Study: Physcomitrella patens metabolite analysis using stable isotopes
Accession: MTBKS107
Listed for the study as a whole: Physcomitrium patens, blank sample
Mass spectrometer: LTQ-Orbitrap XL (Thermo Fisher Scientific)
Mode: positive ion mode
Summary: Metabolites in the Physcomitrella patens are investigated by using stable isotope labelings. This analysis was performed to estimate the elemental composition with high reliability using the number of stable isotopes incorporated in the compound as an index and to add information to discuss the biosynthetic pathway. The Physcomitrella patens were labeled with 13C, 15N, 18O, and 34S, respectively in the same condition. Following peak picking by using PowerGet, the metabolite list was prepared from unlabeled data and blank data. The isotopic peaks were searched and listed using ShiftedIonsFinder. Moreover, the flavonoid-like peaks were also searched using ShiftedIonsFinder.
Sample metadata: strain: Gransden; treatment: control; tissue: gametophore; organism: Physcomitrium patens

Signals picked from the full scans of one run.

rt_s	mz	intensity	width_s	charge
340	533.018	9.3e4	7	-
340	239.087	7.4e4	9	-
340	399.981	6.8e4	5	-
340	266.098	5.7e4	9	-
340	348.857	5.0e4	10	-
340	238.928	4.9e4	15	-
340	424.085	3.9e4	7	-
340	156.042	3.7e4	7	-
340	281.621	3.7e4	9	-
340	364.075	3.5e4	5	-
340	193.930	2.6e4	12	-
340	277.032	2.3e4	12	-
340	429.936	2.3e4	8	-
340	578.889	1.4e4	12	-
342	392.915	1.2e5	8	-
342	134.047	1.1e5	7	-
342	279.130	8.1e4	8	-
342	630.995	7.9e4	7	-
342	291.907	7.5e4	14	-
342	658.006	6.6e4	7	-
342	104.108	6.5e4	8	-
342	525.952	5.7e4	7	-
342	435.041	5.5e4	7	-
342	475.084	4.9e4	7	-
342	644.027	4.8e4	7	-
342	446.834	4.7e4	8	-
342	573.060	4.7e4	7	-
342	560.029	4.4e4	7	-
342	416.873	4.4e4	7	-
342	490.892	4.4e4	7	-
342	462.052	4.2e4	7	-
342	623.930	3.9e4	7	-
342	448.073	3.7e4	7	-
342	445.827	3.6e4	8	-
342	239.935	3.4e4	12	-
342	742.004	3.0e4	5	-
342	588.869	2.1e4	5	-
342	543.803	2.0e4	7	-
342	578.864	1.9e4	12	-
342	311.964	1.9e4	10	-
342	578.655	1.8e4	15	-
342	295.878	1.6e4	7	-
342	389.884	1.6e4	8	-
342	448.063	1.5e4	7	-
344	574.045	1.4e5	8	-
344	147.083	1.4e5	8	-
344	147.068	1.4e5	7	-
344	378.091	1.3e5	8	-
344	147.071	1.2e5	8	-
344	769.999	1.1e5	7	-
344	147.084	8.8e4	8	-
344	561.013	8.5e4	7	-
344	267.082	8.4e4	7	-
344	147.067	8.1e4	7	-
344	658.990	8.0e4	7	-
344	427.976	7.8e4	8	-
344	916.069	7.7e4	7	-
344	245.053	7.5e4	8	-
344	867.976	7.1e4	7	-
344	101.071	6.4e4	7	-
344	441.007	6.1e4	8	-
344	147.092	5.8e4	8	-
344	463.036	5.7e4	7	-
344	147.060	5.4e4	8	-
344	329.999	5.2e4	7	-
344	147.087	5.2e4	10	-
344	147.062	4.7e4	7	-
344	546.049	4.7e4	7	-
344	365.059	4.7e4	7	-
344	130.053	3.9e4	10	-
344	282.050	3.9e4	8	-
344	380.986	3.6e4	10	-
344	437.117	3.4e4	7	-
344	252.119	3.4e4	8	-
344	628.032	3.3e4	7	-
344	378.081	3.0e4	10	-
344	350.085	2.8e4	13	-
344	576.940	2.7e4	10	-
344	177.087	2.7e4	10	-
344	364.064	2.6e4	10	-
344	231.027	2.3e4	12	-
344	578.787	2.3e4	10	-
344	147.283	2.1e4	7	-
344	481.895	1.9e4	8	-
344	556.127	1.9e4	7	-
344	288.096	1.9e4	8	-
344	130.046	1.8e4	8	-
344	383.918	1.6e4	10	-
345	929.100	1.3e5	7	-
345	783.030	1.1e5	8	-
345	391.113	9.6e4	8	-
345	476.068	9.5e4	8	-
345	147.082	9.0e4	10	-
345	1027.077	7.0e4	7	-
345	147.066	5.9e4	8	-
345	330.143	5.5e4	7	-
345	147.088	5.2e4	8	-
345	569.159	5.0e4	8	-
345	428.119	4.8e4	7	-
345	147.086	4.7e4	10	-
345	147.065	4.4e4	12	-
345	291.130	4.0e4	8	-
345	188.032	3.8e4	8	-
345	478.963	3.7e4	8	-
345	526.096	3.7e4	7	-
345	234.957	3.6e4	10	-
345	147.063	3.6e4	10	-
345	147.090	3.4e4	12	-
345	476.059	3.1e4	8	-
345	197.690	3.0e4	36	-
345	147.094	3.0e4	10	-
345	859.201	2.9e4	7	-
345	147.099	2.9e4	7	-
345	494.926	2.8e4	8	-
345	396.950	2.7e4	10	-
345	377.096	2.5e4	10	-
345	723.009	2.4e4	7	-
345	147.107	1.9e4	7	-
345	188.647	1.9e4	38	-
345	737.965	1.8e4	7	-
345	147.042	1.6e4	8	-
345	294.143	1.6e4	7	-
345	347.849	1.4e4	8	-
345	578.851	1.4e4	19	-
347	713.132	1.1e5	8	-
347	147.070	8.8e4	10	-
347	266.135	6.3e4	7	-
347	700.100	3.9e4	10	-
347	273.119	3.8e4	7	-
347	527.055	3.0e4	8	-
347	625.032	3.0e4	7	-
347	578.745	2.8e4	16	-
347	811.109	2.2e4	8	-
347	417.138	2.0e4	7	-
347	763.017	2.0e4	8	-
347	449.057	1.9e4	5	-
347	100.989	1.9e4	12	-
347	332.934	1.6e4	10	-
347	170.058	1.6e4	10	-
347	283.009	1.6e4	8	-
347	236.124	1.5e4	7	-
347	502.987	1.4e4	12	-
347	383.986	1.4e4	7	-
349	185.032	9.7e4	10	-
349	271.069	9.2e4	12	-
349	600.133	8.8e4	7	-
349	405.010	7.6e4	10	-
349	665.039	7.3e4	12	1
349	380.095	5.5e4	9	-
349	218.042	4.4e4	7	-
349	417.046	3.0e4	9	-
349	306.058	1.8e4	9	-
349	656.110	1.8e4	7	-
349	567.063	1.8e4	13	-
349	333.070	1.5e4	8	-
349	578.707	1.4e4	10	-
351	393.127	1.3e5	7	-
351	459.151	1.2e5	5	-
351	187.000	6.6e4	19	-
351	404.179	6.0e4	7	-
351	121.069	4.8e4	10	-
351	670.126	4.6e4	8	-
351	356.087	4.1e4	8	-
351	282.118	3.8e4	13	-
351	348.117	3.3e4	7	-
351	258.116	3.1e4	13	-
351	258.104	2.7e4	12	-
351	364.101	2.7e4	10	-
351	319.069	2.3e4	7	-
351	584.089	2.2e4	12	-
351	252.108	2.2e4	8	-
351	253.092	2.1e4	13	-
351	285.917	2.0e4	8	-
351	104.075	1.5e4	8	-
352	361.174	1.3e5	7	-
352	294.130	1.0e5	8	-
352	207.134	8.3e4	7	-
352	366.116	6.3e4	8	-
352	296.066	5.1e4	8	-
352	377.025	3.0e4	10	-
352	503.172	2.7e4	7	-
352	285.014	2.3e4	8	-
352	212.022	2.0e4	10	-
352	290.064	1.9e4	7	-
352	351.079	1.8e4	17	-
352	578.648	1.6e4	7	-
352	187.126	1.6e4	33	-
354	238.049	1.4e5	10	-
354	284.134	8.9e4	8	-
354	503.140	8.7e4	7	-
354	491.067	4.8e4	7	-
354	460.166	4.8e4	7	-
354	714.115	4.6e4	8	1
354	300.129	4.5e4	10	-
354	186.016	4.2e4	8	-
354	405.163	3.9e4	7	-
354	540.143	3.7e4	5	-
354	408.090	3.2e4	8	-
354	246.037	3.1e4	8	-
354	104.073	3.1e4	12	-
